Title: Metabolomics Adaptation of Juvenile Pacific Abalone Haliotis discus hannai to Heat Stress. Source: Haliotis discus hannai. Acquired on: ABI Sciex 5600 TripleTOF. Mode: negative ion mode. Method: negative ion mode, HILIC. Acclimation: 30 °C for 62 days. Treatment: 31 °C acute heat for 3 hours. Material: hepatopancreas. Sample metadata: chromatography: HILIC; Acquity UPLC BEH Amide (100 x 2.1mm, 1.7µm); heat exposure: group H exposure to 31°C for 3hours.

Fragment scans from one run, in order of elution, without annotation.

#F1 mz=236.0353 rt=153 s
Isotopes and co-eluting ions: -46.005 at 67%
177.0851:11, 150.0260:22, 149.0962:9, 148.0444:9, 137.9893:11, 136.0024:22,
126.0549:9, 124.0074:33, 122.9798:9, 119.9797:9, 119.0563:9, 111.0134:11,
108.0192:9, 100.0385:9, 97.9885:9, 94.0313:9, 87.0144:22, 86.0601:9,
82.9584:9, 81.9529:9, 80.9674:100, 79.9577:54, 78.9206:11, 68.9921:9,
68.0162:9, 67.0047:9, 61.9880:22, 59.0172:9

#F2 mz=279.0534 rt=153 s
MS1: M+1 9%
243.0667:9, 200.0541:40, 182.0546:1, 164.0294:1, 153.0272:14, 152.0362:15,
140.0339:21, 138.0306:1, 124.0403:3, 122.0217:4, 117.0196:3, 111.0178:68,
110.0250:100, 108.0484:3, 105.0170:1, 100.9471:1, 96.0451:3, 94.0245:1,
89.0303:1, 82.0280:8, 80.9661:1, 79.9564:1, 78.9156:1, 71.0108:1,
66.0374:3, 61.9902:3, 59.0139:3, 41.9990:56

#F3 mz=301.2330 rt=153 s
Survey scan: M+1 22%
281.2492:22, 254.9542:22, 243.0163:11, 241.2232:22, 225.0216:11, 223.1662:11,
207.0775:11, 200.0442:11, 193.1539:11, 180.9735:11, 168.9779:34, 152.0310:11,
140.9818:11, 134.9898:45, 124.0121:11, 122.9720:90, 111.0163:100, 110.0206:45,
99.9556:56, 94.9862:11, 87.0118:11, 85.0009:11, 82.0305:11, 79.9564:34,
78.9555:11, 61.9902:11, 59.0139:56, 41.9971:34

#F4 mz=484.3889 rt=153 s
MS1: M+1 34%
451.3366:2, 281.2492:100, 279.2354:3, 256.2371:8, 255.2393:3, 158.1155:2,
152.9942:3, 124.0121:2, 61.9913:2, 60.9918:2, 59.0128:23

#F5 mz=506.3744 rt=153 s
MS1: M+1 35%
443.2939:3, 428.1929:1, 399.2447:3, 303.9860:1, 303.2343:100, 302.8013:1,
302.2171:3, 301.2187:17, 283.9850:1, 281.2469:11, 262.0328:1, 259.2400:3,
258.0444:3, 257.2301:3, 243.0667:1, 232.0212:3, 224.0361:1, 205.1930:1,
203.1849:1, 167.0144:1, 158.1208:3, 149.0155:1, 146.0744:1, 124.0121:1,
119.0303:1, 114.0170:1, 60.9929:6, 59.0128:30

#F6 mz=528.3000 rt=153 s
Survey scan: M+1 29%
335.2996:1, 331.2564:1, 325.2756:1, 303.2293:100, 302.2171:1, 301.2114:2,
294.0546:1, 284.0442:1, 281.2516:1, 259.2468:3, 244.0690:1, 243.0404:2,
242.0490:6, 224.0361:2, 214.0534:1, 205.1950:2, 196.0395:4, 152.9977:1,
140.0140:6, 137.9827:1, 124.9921:1, 122.9798:1, 111.0178:1, 80.9636:1,
78.9618:1, 61.9869:2, 59.0139:2, 44.9978:7

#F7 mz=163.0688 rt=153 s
148.0393:86, 135.0159:86, 133.0425:86, 120.0520:86, 119.0257:86, 99.0122:86,
91.0626:100, 80.9193:86, 79.9577:86, 71.0250:86, 66.0008:86, 63.9618:86,
61.9880:100, 59.0182:100, 58.0024:86, 41.0031:86

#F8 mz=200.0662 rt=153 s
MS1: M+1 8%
171.1404:29, 156.1408:33, 156.0003:29, 130.0687:29, 124.0481:29, 122.0310:33,
119.0349:29, 116.0109:29, 114.0425:29, 112.0776:29, 110.0295:67, 100.0441:29,
93.9713:33, 91.0237:29, 89.9662:29, 82.0267:100, 80.9648:67, 79.9614:33,
73.0419:29, 71.0132:67, 69.0329:29, 68.0197:33, 66.0362:33, 63.9888:29,
61.9891:100, 55.0152:29, 52.0187:29

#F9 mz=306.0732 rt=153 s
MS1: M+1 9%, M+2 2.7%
61.9891:100

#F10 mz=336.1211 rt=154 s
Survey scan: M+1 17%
336.1236:1, 327.2199:1, 239.1303:1, 229.1426:1, 204.0532:1, 183.1465:1,
182.0376:1, 171.0981:1, 164.0060:1, 144.0619:1, 133.0036:1, 131.0305:1,
130.0510:1, 128.0396:1, 122.9798:1, 119.9458:1, 112.0077:1, 110.0250:1,
104.0300:1, 103.0590:1, 100.0427:1, 82.0292:1, 80.9825:1, 78.9830:1,
71.9900:1, 64.8867:1, 61.9880:100, 45.9940:3

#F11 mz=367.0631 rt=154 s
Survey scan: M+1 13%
122.9767:100, 94.9808:6, 79.9577:11

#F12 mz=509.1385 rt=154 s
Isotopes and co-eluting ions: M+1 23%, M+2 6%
487.2997:1, 377.0725:20, 341.2495:1, 308.0496:51, 306.2542:1, 305.2467:1,
281.2586:1, 265.0464:7, 245.0337:2, 243.0601:100, 200.0561:43, 182.0451:3,
176.0077:13, 175.0079:1, 153.0255:4, 152.0310:3, 140.0356:2, 135.0323:1,
132.0346:1, 111.0208:9, 110.0236:18, 106.9862:3, 82.0280:1, 61.9891:1,
59.0139:1, 42.0017:1

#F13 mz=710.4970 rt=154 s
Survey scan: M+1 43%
651.3760:5, 636.4171:100, 622.4169:5, 578.2952:5, 559.3025:5, 547.0370:5,
509.0984:5, 495.2862:14, 466.2238:5, 465.1836:5, 377.0670:23, 366.1930:5,
308.0471:23, 281.0277:5, 265.1448:9, 257.9248:5, 257.0701:5, 255.2415:5,
245.0337:5, 243.0623:18, 227.2045:14, 200.0581:9, 176.0096:5, 124.0090:4,
122.9751:9, 110.0265:9, 106.9847:5, 94.9780:5

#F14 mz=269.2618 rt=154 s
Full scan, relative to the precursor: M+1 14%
265.1430:25, 207.1405:50, 182.0132:21, 179.0318:21, 168.0423:25, 167.0273:21,
166.0317:21, 157.0291:21, 152.0330:21, 151.0227:21, 134.0268:21, 129.0883:21,
126.9069:21, 124.9970:50, 124.0123:21, 122.9800:50, 121.9210:21, 121.0258:21,
112.0242:21, 111.0417:21, 110.0252:25, 106.9820:21, 100.0386:21, 79.9603:21,
61.9881:100, 59.0119:21, 42.9976:21, 42.0036:25

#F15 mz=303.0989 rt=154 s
243.0649:8, 200.0564:24, 153.0327:4, 152.0365:11, 140.0341:7, 122.0250:2,
117.0168:1, 111.0210:100, 110.0252:74, 108.0442:1, 82.0306:6, 66.0352:2,
59.0140:3, 41.9990:32

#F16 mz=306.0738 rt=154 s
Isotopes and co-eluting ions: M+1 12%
111.0224:1, 110.0252:2, 61.9892:100

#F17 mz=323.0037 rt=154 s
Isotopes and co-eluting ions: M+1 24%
296.0828:2, 293.0751:1, 193.0116:2, 190.9574:2, 174.0187:1, 167.9786:1,
166.1259:1, 165.0933:1, 164.0315:1, 160.0548:1, 154.0496:1, 150.0210:1,
147.0904:1, 145.0066:1, 143.0687:1, 133.9926:1, 132.9989:1, 130.9937:1,
130.0609:1, 127.0780:1, 123.9966:1, 122.9753:2, 114.0247:2, 112.0227:1,
111.0165:2, 78.9194:81, 61.9892:100, 59.0151:2

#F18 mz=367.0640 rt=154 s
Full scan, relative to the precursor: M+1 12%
122.9769:100, 94.9823:6, 79.9578:8

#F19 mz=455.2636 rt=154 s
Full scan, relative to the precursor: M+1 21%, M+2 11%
437.2939:12, 387.1573:12, 365.1402:12, 310.7073:11, 310.1873:11, 308.2351:11,
304.9673:11, 299.1472:11, 294.1949:11, 289.1429:11, 286.1279:11, 275.9392:11,
271.9897:11, 266.1874:11, 254.0019:11, 247.0511:11, 243.0583:25, 227.2048:100,
227.0354:12, 219.0728:12, 211.1094:37, 210.9767:12, 167.0346:12, 166.0444:12,
152.9945:50, 122.9738:12, 113.0379:12, 111.0047:12

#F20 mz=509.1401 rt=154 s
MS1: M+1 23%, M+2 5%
487.3005:3, 377.0677:18, 308.0476:51, 306.2448:1, 265.1521:4, 265.0423:5,
245.0275:8, 243.0627:100, 200.0524:32, 182.0435:1, 176.0042:12, 175.0119:2,
153.0327:4, 152.0382:3, 140.0391:1, 111.0210:11, 110.0267:11, 106.9849:7,
41.9999:2

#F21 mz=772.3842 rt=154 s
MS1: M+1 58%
722.4380:6, 698.3473:6, 569.4188:6, 558.9644:5, 540.3108:5, 537.1436:5,
532.4314:5, 528.2856:100, 528.0563:6, 527.2654:17, 526.2430:6, 514.3030:6,
509.2831:6, 509.1341:12, 377.0704:17, 325.0683:12, 308.0402:29, 303.2200:23,
302.2176:6, 301.0046:6, 265.1613:6, 245.0363:6, 243.0583:23, 200.0604:6,
176.0005:6, 137.9813:6, 111.0239:6, 106.9791:6

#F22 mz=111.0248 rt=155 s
41.9999:100

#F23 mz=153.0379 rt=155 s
122.8943:29, 94.9795:29, 85.0321:29, 83.0328:29, 81.9466:33, 80.9662:29,
79.9565:100, 78.9582:29, 76.9716:29, 69.0015:29, 66.0352:29, 59.0140:29,
58.0357:29, 56.9828:29, 54.0357:29, 51.9945:29, 51.0222:29, 41.9999:33,
41.0122:33

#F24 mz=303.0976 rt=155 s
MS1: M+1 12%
243.0605:10, 200.0564:25, 153.0292:5, 152.0365:14, 140.0341:9, 124.0405:1,
122.0250:2, 111.0210:100, 110.0252:83, 108.0457:1, 82.0306:5, 66.0340:3,
59.0140:4, 41.9990:44

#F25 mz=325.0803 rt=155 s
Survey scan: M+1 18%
243.0670:18, 200.0564:39, 182.0511:2, 181.1251:3, 169.0841:4, 153.0327:5,
152.0365:18, 144.0689:7, 141.0905:7, 140.0358:8, 132.0332:2, 124.0076:3,
122.0250:3, 120.0461:2, 112.9871:2, 111.0195:95, 110.0252:100, 108.0486:2,
100.0372:3, 96.0467:2, 87.0093:2, 85.0308:4, 83.0174:2, 82.0281:5,
80.9144:72, 78.9170:2, 59.0140:5, 41.9972:22

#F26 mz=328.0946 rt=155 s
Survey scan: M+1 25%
325.1848:3, 230.1502:3, 229.1408:3, 222.1181:3, 212.1398:3, 211.1360:3,
200.0604:3, 172.1127:3, 140.0341:3, 138.9884:4, 126.9766:4, 124.0029:3,
122.9722:4, 113.0140:1, 112.0227:3, 111.0180:100, 110.0237:7, 100.0428:1,
97.0630:1, 93.9728:1, 85.0295:3, 84.0076:52, 80.9119:3, 79.9641:1,
61.9903:5, 59.0108:1, 41.9972:5, 40.0184:66

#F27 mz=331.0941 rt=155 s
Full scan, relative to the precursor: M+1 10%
200.0544:2, 164.0369:1, 152.0347:1, 110.0237:2, 87.0080:100, 85.0075:1,
59.0129:1, 41.9981:2

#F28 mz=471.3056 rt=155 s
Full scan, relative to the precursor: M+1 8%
341.2552:100, 323.2415:36, 275.1997:5, 271.1675:3, 268.2388:3, 243.0539:3,
242.2046:3, 227.1244:5, 226.0160:3, 205.0263:3, 197.0288:3, 171.0065:3,
152.0746:5, 137.9879:48, 134.0756:3, 129.0116:3, 124.9939:3, 123.9826:3,
122.9753:8, 120.9763:5, 116.9240:3, 110.0252:3, 108.0807:3, 94.9795:3,
93.9728:5, 80.9637:5, 79.9578:8, 59.0119:3

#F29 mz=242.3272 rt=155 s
225.1506:50, 188.0267:43, 185.9494:43, 152.0382:43, 151.0159:43, 143.0233:43,
140.0907:43, 139.0116:50, 127.0130:100, 126.0535:43, 115.0067:43, 111.0225:43,
108.0442:43, 100.0386:43, 95.0302:43, 78.9594:43, 61.9881:100, 59.0151:43,
58.0047:43, 41.9990:43

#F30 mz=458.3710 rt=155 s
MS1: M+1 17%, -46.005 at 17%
279.2289:1, 277.2224:1, 255.2330:100, 214.1463:2, 200.0525:2, 152.0313:2,
139.0266:1, 111.0180:3, 110.0252:3, 80.9624:1, 59.0140:25

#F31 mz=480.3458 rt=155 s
462.1855:3, 458.2212:6, 444.2776:6, 386.2206:3, 351.1361:3, 284.2413:3,
283.2754:2, 281.1578:2, 277.2153:100, 276.3456:3, 276.2125:3, 275.1974:8,
255.2285:39, 240.0987:3, 236.0224:39, 227.0736:3, 224.0638:3, 214.1381:3,
208.0253:3, 201.1093:3, 171.0046:3, 166.0879:3, 158.1193:8, 122.9722:6,
80.9675:3, 78.9619:3, 60.9941:6, 59.0129:44

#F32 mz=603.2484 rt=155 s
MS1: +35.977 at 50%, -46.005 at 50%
585.2822:22, 567.2480:34, 565.2382:77, 559.1904:34, 543.0976:22, 489.3377:22,
480.3117:11, 468.1443:11, 458.2362:70, 457.2200:34, 442.1681:100, 359.2324:22,
358.9847:22, 335.1149:22, 329.2242:11, 301.0241:22, 295.2323:11, 277.2153:56,
243.0824:11, 223.9923:11, 197.0939:11, 154.0130:11, 152.9945:34, 124.0092:11,
122.9769:34, 119.9460:11, 92.9282:45, 59.0173:22

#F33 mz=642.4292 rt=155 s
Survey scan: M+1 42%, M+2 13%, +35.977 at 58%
604.2443:2, 603.2326:2, 598.3758:2, 567.2814:2, 325.1216:1, 303.2250:2,
301.2070:1, 283.0862:2, 271.0843:1, 257.0705:2, 255.2375:4, 245.0429:1,
243.0583:100, 224.0617:1, 200.0644:6, 190.0225:1, 184.9447:1, 183.1107:1,
182.9111:1, 153.0275:2, 152.0347:1, 137.9813:2, 124.9876:1, 122.9769:2,
119.9414:1, 111.0210:4, 110.0208:2, 92.9255:2

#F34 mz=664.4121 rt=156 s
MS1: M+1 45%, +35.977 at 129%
620.2777:6, 535.2823:3, 521.2678:3, 503.1965:3, 449.3006:6, 420.9286:3,
420.1995:6, 420.0036:3, 320.2218:3, 287.9541:3, 279.0410:9, 277.2247:6,
257.0840:3, 255.2397:3, 245.0649:3, 244.0672:3, 243.0583:100, 224.0281:3,
214.0805:3, 206.0115:6, 200.0544:9, 180.9455:3, 153.0310:6, 137.9896:6,
125.0002:3, 111.0225:6, 110.0282:6, 42.0008:6

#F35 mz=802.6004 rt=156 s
800.0484:15, 784.5426:100, 752.5167:15, 728.4184:15, 664.3675:15, 664.2045:15,
604.2202:15, 603.2050:13, 600.7018:13, 599.4832:15, 597.1492:13, 584.7077:13,
580.2410:13, 576.2095:13, 568.7484:13, 559.0874:13, 558.3035:15, 557.3111:13,
546.2001:13, 538.0919:13, 532.3115:13, 528.2631:13, 521.2357:13, 464.3148:30,
457.2380:15, 243.0649:15, 137.9879:30, 79.9641:15

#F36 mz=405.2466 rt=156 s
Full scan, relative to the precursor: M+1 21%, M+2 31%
369.2307:67, 297.0073:33, 287.1105:29, 283.2636:33, 275.0576:29, 271.3203:29,
270.2496:29, 268.9966:33, 267.2409:29, 258.0448:29, 247.0599:29, 190.9593:33,
187.1028:33, 185.0804:33, 181.0873:33, 161.0502:100, 143.0368:33, 127.0495:100,
122.9769:33, 117.0183:33, 115.0022:67, 109.0383:33, 99.0096:67, 87.0106:33,
80.9700:33, 72.9927:29, 71.0145:29, 59.0151:67

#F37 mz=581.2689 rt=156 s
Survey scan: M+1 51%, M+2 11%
563.2386:4, 553.2446:3, 537.2414:3, 519.2452:4, 509.2070:3, 471.2477:3,
420.1851:34, 418.1768:4, 376.1922:1, 339.1324:12, 317.8773:1, 313.7965:1,
313.1172:100, 312.1556:3, 297.1114:1, 295.1115:1, 285.1304:3, 269.1372:3,
267.1146:3, 181.9317:1, 180.9360:3, 178.0461:3, 161.0449:1, 140.9837:3,
134.0610:3, 124.9892:3, 122.9738:3, 92.9377:1

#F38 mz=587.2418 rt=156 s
581.2366:24, 543.1794:6, 537.1730:3, 525.2764:3, 511.1750:12, 509.1912:3,
505.2319:3, 483.2143:3, 457.2560:3, 420.1908:9, 418.1912:3, 343.1946:6,
343.0827:6, 342.1436:3, 339.1194:3, 313.1147:23, 297.1381:3, 279.0387:3,
243.0583:3, 152.9945:3, 143.0351:12, 134.8937:100, 133.9959:3, 132.8645:3,
124.9939:3, 122.9800:6, 113.0304:3, 92.9241:3

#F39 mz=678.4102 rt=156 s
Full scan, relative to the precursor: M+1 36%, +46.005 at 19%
656.2425:5, 648.3285:5, 642.3880:8, 642.1886:5, 604.3895:5, 598.3723:8,
592.1938:3, 587.1944:3, 511.1973:3, 434.1757:3, 390.3105:8, 343.1478:5,
291.2064:5, 281.0329:11, 279.0363:100, 255.2397:13, 253.2164:3, 243.0627:32,
205.0203:3, 182.9377:3, 178.0648:8, 137.9846:3, 136.0682:5, 134.0724:46,
124.9892:8, 122.9738:3, 115.0444:3, 111.0151:11

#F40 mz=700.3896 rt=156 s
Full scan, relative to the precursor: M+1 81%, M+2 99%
656.2857:19, 642.2064:19, 521.4218:10, 456.2709:10, 341.0554:10, 315.0399:10,
313.1919:19, 303.0121:10, 301.0217:71, 300.8145:10, 281.0423:19, 280.0420:19,
279.0457:48, 277.2247:10, 275.2091:10, 244.0606:10, 243.0605:100, 184.9466:10,
182.9472:10, 180.0524:10, 178.0629:10, 137.9912:10, 136.0698:29, 134.0756:67,
124.9955:19, 122.9722:10, 111.0180:19, 99.9599:10

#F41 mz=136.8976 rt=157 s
136.8938:50, 109.0279:5, 108.0178:5, 101.9308:18, 99.9275:100, 94.9794:12,
93.0338:12, 80.9712:6, 79.9590:6, 76.9715:32, 75.9602:5, 66.0077:5,
59.9700:5, 59.0172:6, 51.0302:5, 45.9950:5, 41.9990:5, 41.0148:5

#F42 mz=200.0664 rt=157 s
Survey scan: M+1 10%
162.8473:50, 156.1391:50, 130.0848:43, 122.0233:43, 118.0267:43, 110.0221:50,
109.0426:43, 99.9289:50, 96.0025:50, 93.9755:43, 93.0460:50, 90.0303:43,
88.0334:43, 86.0640:50, 82.0280:100, 81.0167:50, 79.9552:50, 79.0168:43,
78.0380:43, 76.9727:50, 73.0395:43, 68.9968:43, 68.0162:43, 66.0351:50,
61.9924:43, 58.0057:43, 45.9978:43, 41.9990:50

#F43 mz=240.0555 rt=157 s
224.0362:40, 181.0039:60, 137.0188:60, 126.9084:17, 125.0126:100, 124.0090:17,
118.0648:17, 114.0110:17, 100.0385:17, 99.0221:17, 96.9619:17, 92.9308:17,
91.0210:20, 84.0449:40, 82.0331:17, 80.9623:17, 79.9514:17, 78.0342:17,
74.9896:17, 72.0150:17, 61.9880:100, 60.0157:17, 59.0161:17, 58.0281:40,
57.0315:17, 43.0197:17, 41.9999:40, 41.0148:17

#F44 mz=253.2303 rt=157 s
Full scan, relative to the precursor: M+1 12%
253.2273:100, 195.0021:50, 181.0133:43, 180.0013:43, 175.0527:43, 173.0799:43,
171.1037:43, 157.0659:43, 155.0400:43, 145.0420:50, 144.0232:43, 143.0534:43,
140.0074:43, 137.9894:43, 128.8950:43, 125.0142:50, 119.0518:43, 113.0243:43,
107.0153:43, 96.9577:43, 95.0123:100, 85.0281:50, 80.9661:50, 73.0263:50,
61.9924:100, 60.0168:43, 59.0183:50, 57.9725:43

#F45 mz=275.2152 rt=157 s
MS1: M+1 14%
201.1170:50, 195.1375:50, 187.0507:50, 168.0112:50, 140.9585:43, 139.1175:43,
137.1109:43, 130.9984:43, 128.8998:43, 124.9686:50, 122.9830:50, 121.0241:43,
111.0090:43, 106.9818:43, 98.0373:43, 96.9190:43, 96.0163:43, 93.0026:43,
89.0250:43, 83.0314:43, 80.9636:43, 79.9564:100, 71.0180:43, 61.9913:43,
61.0160:43, 59.0150:100, 45.0025:43, 43.0049:43

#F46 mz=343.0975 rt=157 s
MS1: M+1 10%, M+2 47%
283.2656:100, 275.1808:25, 245.0118:25, 224.0678:25, 180.0768:21, 179.0222:21,
168.1551:21, 167.8418:21, 144.0300:25, 143.0366:25, 136.9349:25, 106.9804:21,
104.0329:21, 100.9330:21, 100.1158:21, 98.9592:25, 96.9286:21, 94.9219:21,
91.0546:21, 89.0211:21, 81.0193:25, 79.9590:21, 71.0487:25, 70.0325:21,
61.9935:21, 60.9523:21, 59.0161:50, 57.0368:21

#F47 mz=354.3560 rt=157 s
318.1827:86, 308.0251:86, 296.1454:86, 280.0181:86, 274.9850:86, 230.0200:86,
220.9152:86, 215.1219:86, 192.1533:86, 182.1344:86, 180.9207:86, 148.0736:86,
144.8728:86, 139.9841:86, 137.9993:86, 131.0531:86, 130.0912:86, 128.0365:86,
122.9908:86, 115.0080:86, 108.9003:86, 98.9550:86, 97.9594:86, 94.9260:100,
81.9707:86, 80.9168:86, 59.0140:86, 43.0187:86

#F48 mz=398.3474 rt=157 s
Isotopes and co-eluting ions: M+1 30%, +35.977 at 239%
362.1063:7, 338.2372:14, 255.2327:34, 223.0256:6, 198.1110:6, 197.0838:6,
195.1159:6, 195.0079:6, 189.1206:6, 153.9797:100, 137.9828:7, 134.0511:7,
126.0581:7, 124.0888:6, 122.9752:14, 111.9586:6, 110.0280:6, 100.0259:6,
96.9577:6, 94.9233:6, 91.0532:6, 83.0519:6, 80.9661:71, 79.9615:6,
78.9181:6, 59.0140:6, 53.0168:6, 42.0008:6

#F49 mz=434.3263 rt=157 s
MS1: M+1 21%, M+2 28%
396.2152:6, 390.1823:6, 380.1407:6, 362.2347:6, 276.1257:6, 275.2018:12,
255.2282:100, 253.2273:6, 251.1139:6, 228.0994:5, 190.0165:30, 163.0159:12,
136.0762:6, 134.0706:12, 124.9890:6, 122.9768:6, 111.0208:5, 108.9018:5,
99.0081:12, 94.9260:5, 91.0224:5, 90.0156:5, 80.9712:5, 66.0077:5,
63.9899:5, 61.9880:5, 59.0129:5, 41.9972:5

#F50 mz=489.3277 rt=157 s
487.7654:50, 453.3423:50, 453.1479:100, 451.3189:100, 423.1453:50, 377.1464:50,
329.1600:43, 320.1485:43, 315.1393:43, 313.1169:43, 304.3072:43, 302.0951:43,
279.0337:43, 275.1831:50, 255.2304:100, 245.0668:50, 243.0558:50, 166.9981:50,
137.9811:50, 122.9814:100, 112.9885:43, 111.0253:50, 94.9178:43, 92.9253:50,
89.0264:43, 82.0305:43, 79.9564:43, 71.0156:43

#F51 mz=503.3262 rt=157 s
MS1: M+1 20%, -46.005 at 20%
489.3029:100, 467.2866:20, 465.3081:20, 449.2971:20, 401.1678:20, 317.1107:17,
316.0381:17, 313.1442:17, 278.2126:20, 277.2267:40, 258.9596:20, 196.0416:20,
189.0685:17, 180.9339:17, 180.1069:17, 173.0577:17, 167.0726:20, 155.0383:17,
152.8813:17, 143.0450:17, 140.9852:17, 140.0124:20, 130.0639:17, 129.0610:17,
122.9783:20, 119.9782:17, 117.0333:17, 100.0441:17
